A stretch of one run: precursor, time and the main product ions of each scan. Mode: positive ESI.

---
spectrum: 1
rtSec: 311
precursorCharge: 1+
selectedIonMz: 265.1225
msms:
  265.1222: 8
  248.0957: 4
  247.1119: 3
  219.1155: 2
  147.0786: 13
  136.0778: 14
  130.0520: 100
  129.0679: 13
  102.0570: 1
  101.0729: 4
  91.0562: 26
  84.0463: 37
  83.0623: 5

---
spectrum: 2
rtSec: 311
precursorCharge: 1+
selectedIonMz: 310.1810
msms:
  265.1222: 76
  248.0955: 8
  247.1105: 5
  239.2410: 1
  198.1848: 1
  147.0784: 12
  136.0779: 14
  130.0520: 100
  129.0679: 13
  117.9899: 1
  117.1569: 1
  102.0570: 2
  101.0730: 3
  91.0561: 18
  84.0463: 31
  83.0623: 6
  67.0559: 1

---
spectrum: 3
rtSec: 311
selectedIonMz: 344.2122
msms:
  344.2119: 100
  285.1369: 4
  267.1277: 1
  239.1313: 13
  226.0567: 10
  165.0936: 10
  155.1089: 2
  154.0346: 7
  147.0827: 9
  144.1042: 4
  137.0983: 11
  119.0876: 13
  119.0626: 6
  109.1032: 5
  105.0717: 1
  95.0875: 34
  93.0718: 2
  91.0562: 4
  85.0304: 55
  67.0560: 3
  60.0825: 13
  57.0353: 2

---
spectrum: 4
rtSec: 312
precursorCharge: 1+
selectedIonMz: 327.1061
msms:
  327.1059: 60
  309.0948: 3
  295.0792: 26
  285.0945: 38
  268.0679: 6
  253.0678: 3
  243.0832: 2
  208.0459: 80
  194.0299: 4
  184.0453: 2
  182.0298: 40
  176.0398: 7
  167.0186: 2
  166.0347: 54
  149.0080: 3
  144.0678: 13
  140.0187: 100
  138.0393: 3
  108.0464: 9
  102.0571: 3
  84.0463: 7
  56.0511: 2

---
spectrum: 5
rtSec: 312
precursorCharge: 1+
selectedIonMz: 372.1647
msms:
  355.2003: 3
  327.1057: 100
  295.0785: 7
  285.0941: 13
  283.1527: 2
  268.0661: 5
  266.0712: 2
  253.0674: 3
  208.0459: 42
  194.0294: 2
  182.0298: 23
  178.0563: 2
  176.0401: 4
  166.0346: 27
  149.0083: 2
  144.0681: 10
  140.0186: 40
  135.0131: 2
  108.0462: 5
  89.0614: 3
  84.0464: 3
  73.0301: 3

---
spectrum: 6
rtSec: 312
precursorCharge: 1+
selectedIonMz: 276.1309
msms:
  276.1305: 100
  259.1037: 8
  258.1195: 10
  230.1243: 13
  212.1136: 16
  195.0870: 5
  172.1357: 6
  154.1250: 12
  137.0982: 4
  135.0826: 4
  132.0135: 12
  109.1032: 8
  97.0126: 11
  95.0874: 4
  93.0718: 11
  91.0561: 5
  86.9918: 7
  86.0078: 10
  76.0234: 5
  67.0560: 7
  58.9967: 7
  56.0512: 7

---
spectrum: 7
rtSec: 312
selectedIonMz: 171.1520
msms:
  171.1519: 79
  153.0938: 2
  148.9793: 26
  148.0208: 100
  130.9686: 8
  130.0520: 13
  130.0101: 39
  125.9632: 7
  125.0049: 2
  120.0257: 42
  107.9524: 5
  97.0096: 81
  89.9418: 5
  89.0729: 54
  88.9545: 3
  84.0463: 10
  83.0874: 13
  78.9989: 13
  72.0462: 43
  71.0509: 2
  69.0716: 3
  55.0559: 10

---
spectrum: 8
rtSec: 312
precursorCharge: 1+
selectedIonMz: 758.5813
msms:
  758.5801: 62
  287.0593: 2
  184.0762: 100
  125.0020: 22
  104.1092: 2
  98.9859: 2
  86.0984: 37
  71.0748: 4
  60.0825: 8

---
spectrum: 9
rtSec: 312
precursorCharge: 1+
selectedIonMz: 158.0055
msms:
  158.0055: 2
  152.9997: 1
  148.0208: 7
  141.0934: 3
  141.0827: 2
  140.1091: 2
  130.0672: 1
  130.0102: 3
  125.0047: 100
  120.0255: 3
  112.1141: 3
  112.0779: 2
  106.9940: 26
  97.0667: 2
  97.0096: 42
  95.0877: 2
  84.0463: 1
  78.9989: 11
  69.0716: 1
  60.9882: 1
  55.9361: 2

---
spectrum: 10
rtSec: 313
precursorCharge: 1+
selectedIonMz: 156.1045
msms:
  156.1043: 20
  139.0775: 100
  111.0824: 7
  95.0875: 26
  93.0718: 8
  67.0560: 25
  55.0559: 4

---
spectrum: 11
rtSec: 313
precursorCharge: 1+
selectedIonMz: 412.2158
msms:
  412.2154: 100
  394.2052: 3
  229.1467: 3
  184.0762: 75
  173.1199: 1
  125.0019: 17
  109.1034: 5
  104.1090: 83
  98.9862: 1
  86.0983: 40
  81.0719: 1
  71.0747: 4
  67.0560: 6
  60.0825: 12
  58.0670: 1

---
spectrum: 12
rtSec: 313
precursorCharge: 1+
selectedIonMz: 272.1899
msms:
  272.1896: 77
  213.1155: 15
  202.0924: 1
  144.1044: 1
  129.0932: 1
  113.0441: 1
  111.0825: 3
  107.0876: 1
  93.0718: 1
  85.0303: 100
  83.0874: 8
  81.0717: 1
  71.0509: 2
  60.0825: 8
  55.0561: 1

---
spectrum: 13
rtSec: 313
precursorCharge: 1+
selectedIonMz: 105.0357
msms:
  105.0355: 100
  103.0559: 1
  95.0511: 45
  81.0355: 6
  79.0562: 1
  77.0405: 3
  68.9901: 1
  59.0703: 1
  55.0195: 3
  53.0403: 74
  51.0247: 4

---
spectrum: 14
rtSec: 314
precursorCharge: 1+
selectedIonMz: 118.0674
msms:
  118.0669: 14
  105.0469: 1
  95.0512: 3
  90.0394: 1
  73.0302: 2
  72.0826: 100
  58.0668: 1
  55.0559: 11
  53.0402: 5

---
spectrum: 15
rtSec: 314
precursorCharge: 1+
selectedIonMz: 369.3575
msms:
  369.3570: 100
  175.1509: 7
  161.1349: 17
  149.1349: 6
  147.1191: 22
  135.1189: 16
  133.1033: 6
  123.1189: 6
  121.1034: 6
  119.0877: 8
  109.1032: 19
  107.0874: 8
  105.0719: 10
  95.0875: 21
  93.0718: 9
  91.0562: 5
  83.0874: 9
  81.0718: 18
  69.0718: 7
  67.0560: 9
  57.0716: 7
  55.0560: 6

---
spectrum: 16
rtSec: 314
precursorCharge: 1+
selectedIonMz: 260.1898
msms:
  260.1896: 54
  201.1152: 11
  144.1040: 2
  99.0825: 3
  85.0303: 100
  71.0874: 2
  60.0825: 9
  57.0352: 1

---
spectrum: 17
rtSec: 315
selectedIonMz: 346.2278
msms:
  346.2275: 100
  302.0240: 20
  287.1531: 4
  241.1477: 4
  203.1309: 23
  144.1042: 3
  139.1139: 15
  132.9478: 2
  121.1033: 8
  112.1016: 20
  99.0938: 2
  97.1035: 2
  97.0780: 2
  93.0720: 3
  90.9497: 2
  85.0303: 79
  81.0716: 4
  72.9389: 3
  71.9311: 2
  70.0669: 7
  69.0717: 4
  60.0825: 13

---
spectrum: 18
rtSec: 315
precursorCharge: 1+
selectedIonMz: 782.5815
msms:
  782.5806: 62
  184.0763: 100
  125.0020: 28
  104.1093: 3
  98.9861: 4
  86.0984: 44
  71.0748: 5
  60.0826: 9
  56.0510: 1

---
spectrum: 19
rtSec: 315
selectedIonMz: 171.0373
msms:
  171.0369: 5
  148.9792: 14
  148.0208: 100
  146.9634: 2
  143.0421: 3
  130.9686: 6
  130.0520: 3
  130.0100: 37
  128.9528: 2
  125.0982: 3
  120.0257: 43
  107.0876: 3
  105.0353: 3
  97.0096: 86
  95.0511: 3
  89.0729: 47
  84.0462: 4
  83.0875: 15
  78.9989: 13
  72.0462: 41
  69.0717: 2
  55.0559: 9

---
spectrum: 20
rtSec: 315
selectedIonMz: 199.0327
msms:
  176.0162: 33
  171.1517: 3
  158.9639: 2
  158.0053: 42
  155.0724: 2
  148.0206: 6
  146.9635: 4
  135.0827: 2
  130.0100: 3
  128.9526: 4
  126.1300: 4
  125.0047: 100
  106.9940: 35
  100.0777: 6
  97.0096: 23
  93.0719: 2
  78.9989: 10
  74.0983: 20
  72.0826: 9
  58.0667: 2
  55.9361: 2
  55.0559: 3

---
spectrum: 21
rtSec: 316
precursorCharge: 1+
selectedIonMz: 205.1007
msms:
  205.1007: 2
  188.0735: 100
  176.9748: 1
  170.0628: 5
  159.0943: 8
  146.9633: 1
  146.0623: 70
  144.0830: 15
  143.0751: 2
  142.0673: 2
  132.0827: 8
  130.0671: 2
  130.0517: 1
  118.0672: 18
  117.0719: 1
  74.0254: 2
  67.8929: 2
  55.9360: 1

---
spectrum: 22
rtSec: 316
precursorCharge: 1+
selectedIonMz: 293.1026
msms:
  293.1024: 40
  247.0968: 4
  160.0630: 100
  134.0467: 1
  132.0677: 78
  120.0831: 2
  114.0570: 15
  104.0724: 2
  102.0570: 7
  88.0413: 11
  86.0620: 18
  74.0620: 12
  72.0827: 2
  60.0461: 7
  56.0512: 6

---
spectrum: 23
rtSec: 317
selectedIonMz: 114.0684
msms:
  114.0682: 100
  108.9602: 1
  104.0839: 3
  100.0077: 1
  96.0828: 2
  91.0593: 23
  91.0029: 2
  90.9496: 4
  87.0459: 1
  86.0985: 1
  86.0731: 11
  86.0619: 3
  79.0559: 2
  73.0486: 7
  72.9389: 8
  72.0828: 1
  72.0462: 2
  70.0669: 3
  69.0717: 9
  69.0353: 1
  68.0513: 14
  58.0303: 2

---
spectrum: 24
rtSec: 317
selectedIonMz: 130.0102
msms:
  130.0098: 1
  125.0046: 2
  120.0256: 30
  112.0782: 1
  102.0932: 1
  102.0156: 1
  97.0096: 100
  85.0664: 1
  84.0827: 36
  84.0463: 38
  78.9989: 10
  70.0669: 1
  60.9882: 3
  57.0714: 1
  56.0511: 2

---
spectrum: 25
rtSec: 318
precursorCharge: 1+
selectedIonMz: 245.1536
msms:
  245.1550: 6
  228.1265: 6
  228.0692: 3
  227.1426: 3
  200.0739: 2
  199.1473: 2
  172.0786: 1
  147.0786: 32
  130.0520: 100
  129.0679: 33
  116.1091: 10
  102.0569: 2
  101.0730: 8
  99.0825: 10
  86.0983: 1
  85.0303: 3
  84.0463: 39
  83.0623: 14
  71.0873: 11
  56.0510: 1

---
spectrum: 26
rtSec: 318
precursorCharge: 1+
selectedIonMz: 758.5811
msms:
  758.5800: 65
  184.0762: 100
  125.0019: 23
  104.1090: 2
  98.9861: 3
  86.0983: 36
  71.0748: 4
  60.0825: 8
  56.0510: 1

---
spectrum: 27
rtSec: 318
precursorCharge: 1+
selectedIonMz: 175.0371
msms:
  175.0369: 100
  158.0056: 5
  151.9410: 3
  151.0209: 5
  147.1154: 7
  130.0520: 42
  129.1124: 4
  125.0046: 30
  106.9938: 6
  102.0569: 3
  97.0095: 23
  92.9017: 3
  91.0561: 4
  88.0234: 9
  87.1017: 7
  86.0982: 5
  86.0621: 13
  78.9990: 4
  72.0826: 8
  69.0715: 6
  62.9835: 7
  56.0511: 5

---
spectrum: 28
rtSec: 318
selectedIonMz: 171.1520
msms:
  171.1518: 74
  148.9794: 19
  148.0208: 100
  147.9654: 4
  146.9643: 3
  130.9684: 5
  130.0101: 40
  129.9556: 3
  128.9529: 3
  125.9632: 5
  120.0257: 42
  107.9524: 4
  102.0150: 4
  97.0096: 85
  89.9418: 4
  89.0729: 49
  88.9543: 3
  84.0463: 4
  83.0875: 12
  78.9988: 15
  72.0462: 45
  55.0559: 11

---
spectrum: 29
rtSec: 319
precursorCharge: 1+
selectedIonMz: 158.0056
msms:
  158.0052: 2
  148.0208: 9
  146.9635: 1
  141.0932: 2
  140.1090: 2
  130.0673: 2
  130.0101: 3
  125.0047: 100
  120.0256: 3
  112.1143: 3
  112.0779: 2
  106.9940: 23
  97.0096: 42
  78.9989: 10
  55.9361: 1

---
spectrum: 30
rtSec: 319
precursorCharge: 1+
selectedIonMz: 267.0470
msms:
  244.0301: 22
  235.1001: 6
  226.0200: 14
  207.1047: 7
  200.0400: 15
  197.0842: 39
  182.0295: 9
  160.9921: 7
  159.0126: 17
  154.9928: 9
  141.0018: 24
  131.9763: 64
  129.9970: 11
  113.9658: 100
  111.9865: 34
  95.0876: 10
  90.9496: 25
  88.9705: 7
  72.9389: 52
  70.9597: 16
  57.0716: 6
  56.9439: 9

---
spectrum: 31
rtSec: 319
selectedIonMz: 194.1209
msms:
  194.1206: 100
  190.2084: 1
  176.0733: 1
  170.9756: 5
  166.0886: 1
  153.1301: 1
  152.0729: 1
  149.0621: 2
  148.0784: 1
  141.9726: 3
  138.0686: 3
  135.0463: 63
  130.0190: 2
  120.0827: 2
  111.9706: 1
  109.9607: 2
  108.9627: 1
  107.0511: 7
  103.0832: 1
  82.9350: 2
  59.0746: 1
  58.0669: 19

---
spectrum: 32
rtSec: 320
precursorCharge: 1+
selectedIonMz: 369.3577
msms:
  369.3571: 100
  175.1507: 6
  161.1349: 19
  149.1353: 5
  147.1191: 22
  135.1190: 16
  133.1032: 8
  123.1190: 6
  121.1033: 12
  119.0877: 7
  109.1032: 18
  107.0876: 9
  105.0719: 10
  97.1031: 5
  95.0875: 19
  93.0718: 8
  83.0875: 10
  81.0718: 21
  69.0717: 8
  67.0561: 9
  57.0716: 5
  55.0559: 6

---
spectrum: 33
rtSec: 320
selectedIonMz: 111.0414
msms:
  106.0167: 7
  100.0137: 2
  99.0153: 3
  98.0092: 2
  97.0116: 99
  96.0113: 3
  94.0307: 2
  93.0719: 2
  89.0039: 4
  88.0062: 100
  87.0060: 26
  83.0622: 10
  83.0509: 3
  82.0545: 4
  79.0009: 3
  78.0007: 4
  77.0147: 5
  69.0716: 3
  68.0512: 9
  56.9664: 4
  55.0559: 4
  55.0195: 2

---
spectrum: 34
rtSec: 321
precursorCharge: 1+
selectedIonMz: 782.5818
msms:
  782.5809: 62
  184.0763: 100
  125.0020: 24
  104.1091: 2
  98.9861: 3
  86.0984: 39
  71.0748: 4
  60.0825: 8

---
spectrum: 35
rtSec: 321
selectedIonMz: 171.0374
msms:
  171.0374: 7
  148.9794: 13
  148.0208: 100
  147.9652: 3
  143.0421: 3
  130.9682: 3
  130.0101: 38
  129.9551: 3
  125.9629: 3
  125.0983: 2
  120.0257: 44
  107.9526: 3
  102.0150: 2
  97.0096: 84
  89.9419: 3
  89.0729: 49
  88.9543: 2
  83.0875: 12
  78.9989: 14
  72.0462: 44
  60.9882: 3
  55.0559: 7

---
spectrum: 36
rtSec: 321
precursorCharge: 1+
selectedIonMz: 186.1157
msms:
  186.1154: 75
  163.9429: 2
  146.9636: 2
  140.1091: 100
  126.0935: 29
  126.0571: 2
  123.9475: 2
  122.0985: 7
  112.1144: 4
  86.0985: 7
  84.0827: 16
  84.0464: 6
  83.0874: 6
  73.0666: 5
  72.0462: 13
  71.0871: 3
  70.0306: 11
  69.0717: 10
  68.0514: 4
  57.0350: 3
  55.9361: 3
  55.0559: 3

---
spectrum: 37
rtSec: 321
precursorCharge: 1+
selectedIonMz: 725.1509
msms:
  725.1494: 91
  722.9095: 3
  549.1148: 3
  542.4973: 2
  366.0784: 4
  335.1122: 4
  334.1035: 2
  320.0891: 28
  317.1031: 3
  316.0943: 18
  306.1096: 4
  304.0938: 100
  302.0795: 7
  292.0927: 4
  289.0713: 5
  277.0718: 3
  198.0635: 4
  185.0547: 12
  138.0578: 3
  123.0699: 3
  122.0620: 3
  86.0983: 5

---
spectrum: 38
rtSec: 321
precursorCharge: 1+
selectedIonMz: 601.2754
msms:
  601.2747: 100
  573.2547: 1
  473.7834: 1
  351.1391: 2
  301.1588: 6
  301.1230: 16
  299.1434: 10
  285.1276: 22
  283.1121: 6
  267.1160: 4
  257.1332: 3
  255.1167: 60
  241.1377: 3
  240.0931: 5
  239.1223: 4
  227.1213: 15
  226.1110: 1
  225.1057: 12
  224.1105: 10
  213.1055: 1
  212.0971: 3
  210.0951: 2

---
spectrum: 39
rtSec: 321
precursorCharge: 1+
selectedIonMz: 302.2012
msms:
  302.2004: 100
  284.1195: 10
  263.9844: 6
  257.1537: 5
  256.1203: 4
  256.1001: 69
  242.1043: 11
  240.9681: 3
  240.0479: 10
  228.1054: 7
  227.0802: 4
  200.1099: 5
  162.0577: 9
  159.1035: 4
  144.1036: 4
  130.0525: 4
  112.1017: 12
  99.0824: 22
  85.0304: 52
  71.0874: 19
  70.0671: 4
  60.0825: 15

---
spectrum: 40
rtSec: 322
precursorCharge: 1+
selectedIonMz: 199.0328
msms:
  199.0315: 1
  176.9749: 1
  176.0163: 39
  158.9640: 2
  158.0053: 42
  153.9578: 1
  148.0208: 6
  146.9633: 3
  135.9476: 1
  130.0103: 3
  128.9527: 4
  125.0047: 100
  120.0255: 2
  106.9940: 38
  100.0776: 4
  97.0096: 23
  83.0874: 1
  78.9989: 9
  74.0983: 18
  72.0462: 2
  55.9361: 2
  55.0559: 1

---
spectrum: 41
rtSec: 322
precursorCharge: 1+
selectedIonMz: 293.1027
msms:
  293.1024: 44
  275.1328: 1
  247.0958: 3
  160.0630: 100
  132.0677: 77
  114.0570: 13
  104.0725: 2
  102.0570: 6
  88.0413: 10
  86.0619: 19
  74.0619: 11
  60.0462: 5
  56.0512: 4

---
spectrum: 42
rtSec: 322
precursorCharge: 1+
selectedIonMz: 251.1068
msms:
  251.1086: 3
  233.0957: 5
  209.0937: 2
  192.0680: 11
  175.1360: 3
  174.0580: 20
  158.0472: 18
  150.0580: 3
  146.0623: 43
  142.1246: 3
  136.0781: 3
  130.0522: 6
  120.0465: 6
  118.0675: 3
  117.0930: 18
  94.0671: 23
  88.0412: 18
  73.0302: 4
  70.0306: 4
  60.0461: 5
  59.0509: 100
  57.0352: 8

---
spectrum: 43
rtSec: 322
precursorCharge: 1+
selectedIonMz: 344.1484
msms:
  344.1479: 100
  311.1672: 9
  272.0889: 2
  266.1326: 1
  239.1088: 3
  238.1008: 1
  226.0930: 53
  222.1062: 1
  198.0612: 1
  195.1284: 2
  194.1206: 1
  168.0503: 6
  164.1096: 2
  154.0345: 31
  150.0937: 4
  136.0778: 4
  135.1063: 1
  123.0699: 1
  122.0621: 2
  119.0625: 35
  106.0671: 1
  73.0666: 19

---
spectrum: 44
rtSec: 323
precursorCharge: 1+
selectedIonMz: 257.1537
msms:
  257.1534: 53
  240.1266: 15
  239.1427: 2
  212.1316: 2
  211.1477: 2
  194.1202: 2
  166.1245: 1
  147.0788: 35
  144.0678: 2
  130.0520: 100
  129.0679: 23
  128.1091: 11
  111.0825: 20
  102.0568: 2
  101.0730: 12
  95.0876: 1
  93.0387: 2
  84.0463: 43
  83.0875: 22
  83.0623: 9
  69.0717: 5
  55.0559: 18

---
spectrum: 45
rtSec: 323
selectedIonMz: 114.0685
msms:
  114.0682: 100
  108.9602: 2
  104.0837: 3
  97.0668: 1
  91.0594: 31
  91.0031: 5
  90.9495: 4
  86.0732: 9
  86.0619: 3
  83.0873: 2
  79.0561: 2
  73.0486: 9
  72.9390: 9
  72.0826: 1
  72.0463: 2
  70.0668: 2
  69.0717: 3
  69.0352: 2
  68.0513: 14
  68.0050: 1
  68.0018: 2
  58.0667: 1

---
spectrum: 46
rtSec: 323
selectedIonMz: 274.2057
msms:
  274.2046: 57
  256.2177: 2
  241.1142: 1
  239.1094: 7
  238.1011: 1
  222.1062: 1
  215.1311: 10
  156.0301: 24
  155.0374: 3
  154.0336: 2
  144.1037: 2
  140.0720: 1
  123.0696: 3
  122.0623: 4
  120.0655: 3
  119.0625: 28
  113.0983: 2
  94.0671: 1
  85.1031: 5
  85.0304: 100
  60.0826: 7
  55.9359: 1

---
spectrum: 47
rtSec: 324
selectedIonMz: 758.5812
msms:
  758.5803: 69
  184.0763: 100
  125.0020: 22
  104.1090: 2
  98.9863: 3
  86.0984: 38
  71.0748: 4
  60.0826: 9

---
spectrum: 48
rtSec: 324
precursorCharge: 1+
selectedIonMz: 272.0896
msms:
  272.0893: 100
  239.1089: 19
  238.1017: 3
  222.1057: 2
  154.0346: 70
  151.0349: 1
  142.0343: 1
  140.0728: 5
  123.0699: 8
  122.0622: 10
  119.0625: 65
  108.0461: 1
  94.0672: 3
  67.9730: 1

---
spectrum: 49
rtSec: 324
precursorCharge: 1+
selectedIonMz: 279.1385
msms:
  279.1376: 10
  262.1116: 5
  247.1118: 4
  219.1162: 2
  204.0471: 2
  161.0948: 2
  149.0260: 1
  144.0679: 100
  143.0838: 12
  136.0779: 13
  124.0889: 2
  116.0727: 5
  101.0731: 1
  91.0562: 21
  84.0464: 44
  83.0623: 7

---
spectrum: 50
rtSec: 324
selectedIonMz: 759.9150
msms:
  759.9113: 23
  207.1160: 7
  185.0799: 10
  184.0763: 100
  159.0942: 12
  136.0780: 13
  130.0674: 11
  129.1045: 16
  125.0020: 27
  121.0863: 8
  120.0830: 82
  110.0734: 29
  103.0562: 10
  102.0571: 7
  91.0562: 7
  86.0984: 66
  84.0827: 42
  84.0464: 16
  72.0826: 7
  70.0670: 47
  60.0826: 10
  56.0512: 9

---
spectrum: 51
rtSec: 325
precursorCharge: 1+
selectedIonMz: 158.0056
msms:
  158.0054: 2
  148.0208: 10
  146.9636: 1
  140.1096: 2
  130.0674: 2
  130.0101: 3
  125.0047: 100
  120.0258: 3
  112.1142: 3
  112.0778: 2
  106.9940: 24
  97.0096: 45
  86.0983: 1
  78.9989: 11
  60.9884: 1
  55.9361: 2

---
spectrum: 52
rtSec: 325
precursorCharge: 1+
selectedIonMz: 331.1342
msms:
  331.1345: 19
  313.2775: 7
  313.2216: 13
  313.1231: 55
  287.1431: 64
  271.2090: 19
  271.1116: 100
  269.1325: 84
  253.1987: 15
  253.1007: 24
  227.1212: 66
  225.1058: 29
  212.0980: 6
  210.0955: 19
  199.1269: 12
  197.1106: 9
  119.0875: 6
  107.0876: 6
  105.0720: 7
  95.0873: 7
  93.0718: 6
  57.0714: 7

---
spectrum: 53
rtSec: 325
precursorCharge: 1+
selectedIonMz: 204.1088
msms:
  204.1082: 96
  187.0816: 100
  158.1202: 10
  158.1021: 31
  141.0745: 6
  139.9843: 9
  126.0571: 6
  116.0550: 5
  115.0597: 16
  105.0025: 11
  100.1141: 100
  86.9918: 24
  86.0982: 20
  85.0303: 12
  83.0874: 12
  81.0718: 55
  76.0234: 15
  73.0125: 10
  60.0462: 38
  58.9968: 37
  55.0559: 20
  55.0195: 6

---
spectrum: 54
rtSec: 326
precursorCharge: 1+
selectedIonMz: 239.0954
msms:
  239.0950: 58
  221.0842: 15
  203.0732: 2
  193.0890: 100
  179.0731: 91
  177.0939: 2
  175.0781: 5
  165.0572: 14
  161.0621: 3
  151.0415: 2
  149.0985: 2
  147.0828: 6
  133.0669: 5
  121.0667: 2
  119.0876: 3
  119.0512: 3
  105.0719: 5
  93.0718: 4
  91.0562: 5
  79.0562: 2
  69.0353: 3
  55.0195: 5

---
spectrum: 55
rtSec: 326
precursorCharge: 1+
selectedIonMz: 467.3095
msms:
  467.3087: 51
  285.2003: 28
  268.1735: 18
  250.1627: 12
  183.1157: 20
  155.1203: 100
  120.0828: 5
  117.0720: 7
  113.0731: 1
  105.0719: 1
  91.0561: 3

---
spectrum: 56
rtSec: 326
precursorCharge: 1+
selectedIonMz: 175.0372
msms:
  175.0369: 100
  166.0323: 3
  151.9402: 3
  147.1150: 6
  147.0831: 3
  141.0283: 3
  133.1031: 3
  133.0858: 3
  132.0228: 7
  130.0519: 36
  125.0047: 12
  119.0875: 4
  91.0563: 4
  88.0234: 5
  86.0621: 9
  85.0304: 4
  81.0717: 3
  72.0825: 8
  70.0669: 4
  62.9834: 6
  59.0508: 4
  56.0511: 3

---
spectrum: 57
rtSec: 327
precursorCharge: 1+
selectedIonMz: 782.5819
msms:
  782.5803: 61
  765.8464: 1
  184.0763: 100
  125.0020: 26
  120.0827: 2
  110.0733: 1
  104.1091: 2
  98.9861: 3
  86.0984: 39
  84.0828: 1
  71.0748: 4
  70.0670: 2
  60.0825: 8
  56.0512: 1

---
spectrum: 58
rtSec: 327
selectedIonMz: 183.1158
msms:
  183.1164: 6
  159.9716: 17
  155.1203: 100
  154.9928: 4
  148.9795: 4
  141.9609: 9
  131.9764: 22
  130.9689: 2
  125.9631: 1
  113.9658: 34
  112.1141: 2
  108.9603: 2
  106.9447: 1
  105.0354: 4
  99.9500: 2
  99.0459: 1
  95.0876: 1
  90.9496: 9
  88.9341: 1
  86.0983: 1
  72.9390: 20
  56.9439: 8

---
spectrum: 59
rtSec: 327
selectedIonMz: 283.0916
msms:
  265.0694: 6
  260.0740: 23
  255.1167: 6
  242.0637: 48
  241.1005: 13
  237.0588: 9
  219.0479: 17
  214.0684: 6
  204.0105: 6
  191.0524: 100
  186.0007: 6
  177.0370: 9
  177.0000: 21
  173.0415: 41
  97.0096: 27
  95.0877: 7
  89.0617: 6
  81.0717: 8
  69.0717: 10
  67.0560: 17
  57.0715: 8
  55.0559: 8

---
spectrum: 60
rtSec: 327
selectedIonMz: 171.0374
msms:
  171.0367: 7
  148.9792: 8
  148.0208: 100
  146.9635: 3
  143.0420: 2
  130.0100: 39
  129.9545: 3
  128.9531: 3
  125.9630: 3
  120.0257: 43
  107.9529: 3
  97.0096: 79
  93.0717: 2
  89.9419: 3
  89.0729: 52
  88.9545: 3
  84.0461: 3
  83.0875: 13
  78.9989: 14
  72.0462: 45
  60.9883: 2
  55.0559: 9

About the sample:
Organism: Homo sapiens
Study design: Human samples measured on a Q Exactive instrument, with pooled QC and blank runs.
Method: Q Exactive
Dataset: data grenoble-08-06-2020-blabla
